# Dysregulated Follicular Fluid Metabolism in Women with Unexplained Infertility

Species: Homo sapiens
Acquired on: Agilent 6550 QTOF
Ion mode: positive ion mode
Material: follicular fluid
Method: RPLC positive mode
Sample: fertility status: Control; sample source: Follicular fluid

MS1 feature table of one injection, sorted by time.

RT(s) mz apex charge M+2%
285 259.1117 1.1e5 1 -
285 363.2120 9.5e4 1 -
285 446.2351 4.0e4 1 -
289 246.2035 5.6e5 1 -
289 275.1433 2.9e5 1 2
289 253.1610 4.1e4 1 -
292 495.2361 2.8e5 1 4
292 363.1581 1.1e5 1 -
292 358.2029 6.7e4 1 -
292 490.2798 6.4e4 1 4
292 473.2533 5.5e4 1 -
292 109.0997 5.4e4 1 -
295 389.1741 1.4e6 1 3
295 367.1923 5.3e5 1 3
295 126.0896 4.5e5 1 -
295 412.2496 2.5e5 1 3
295 384.2185 2.4e5 1 7
295 241.1516 1.9e5 1 2
295 102.1261 4.4e4 - -
295 259.1481 4.3e4 1 -
298 185.1263 6.4e5 1 -
298 246.1666 1.4e5 1 -
298 125.1051 8.6e4 - -
298 207.1078 5.9e4 1 -
298 289.1224 5.6e4 1 -
298 273.1268 4.3e4 1 -
301 305.1537 1.6e6 1 2
301 283.1721 6.3e5 1 2
301 300.1982 2.5e5 1 -
301 328.2287 1.4e5 1 -
301 236.1378 5.0e4 - -
301 133.0843 4.8e4 1 -
304 316.2083 1.2e6 1 2
304 213.1072 9.5e5 1 1
304 191.1254 1.6e5 1 -
304 236.1821 5.4e4 1 -
308 289.1587 2.6e5 1 -
308 206.1144 8.2e4 - -
308 123.0788 5.5e4 - -
308 267.1765 4.3e4 1 11
308 314.1556 4.2e4 1 -
311 303.1376 9.5e4 1 -
311 217.1669 9.0e4 1 -
311 195.1348 7.7e4 1 -
311 172.1302 4.8e4 1 -
314 255.1559 1.7e5 1 -
314 221.1669 1.3e5 2 -
314 441.3270 1.2e5 1 4
314 130.1568 4.6e4 1 -
314 273.1635 4.3e4 1 -
314 277.1373 4.1e4 1 -
317 170.1155 9.7e5 1 -
317 416.2239 5.9e5 1 4
317 539.2620 4.2e5 1 4
317 534.3060 1.6e5 1 5
317 319.1686 1.6e5 1 3
317 111.0425 1.3e5 - -
317 402.2287 1.3e5 1 -
317 407.1839 1.1e5 1 -
317 517.2793 7.6e4 1 4
317 297.1868 4.8e4 - -
320 303.1739 8.2e4 1 -
323 433.2001 3.8e6 1 3
323 428.2445 1.4e6 1 -
323 411.2182 1.2e6 1 3
323 456.2759 8.0e5 1 3
323 442.2592 9.1e4 1 6
323 317.1541 6.0e4 1 -
323 449.1727 4.7e4 1 -
326 349.1793 1.8e6 1 2
326 344.2240 1.4e6 1 2
326 327.1979 9.8e5 1 2
326 372.2546 2.7e5 1 2
326 198.1822 2.1e5 1 -
326 304.2079 4.8e4 1 -
326 123.1148 3.8e4 1 -
329 485.3534 1.2e6 1 4
329 243.1800 5.5e5 2 -
329 521.3298 5.2e5 1 33
329 260.1822 1.0e5 1 -
329 302.1920 6.1e4 - -
332 238.0964 2.8e6 1 29
332 333.1841 1.2e5 - -
332 276.2132 6.2e4 1 8
332 311.2007 5.4e4 - -
335 257.1328 2.0e6 1 1
335 235.1510 1.0e6 1 -
335 125.0137 5.2e5 1 28
335 280.2084 2.7e5 1 -
335 207.0543 1.9e5 1 42
335 220.0858 1.4e5 1 30
335 624.2651 8.2e4 1 35
335 129.0892 7.6e4 1 -
335 179.0601 7.0e4 1 29
335 252.1771 4.9e4 - -
335 347.1632 4.3e4 1 -
335 151.0946 4.1e4 - -
335 128.0599 3.9e4 - -
337 583.2874 2.4e5 1 5
337 578.3319 1.5e5 1 5
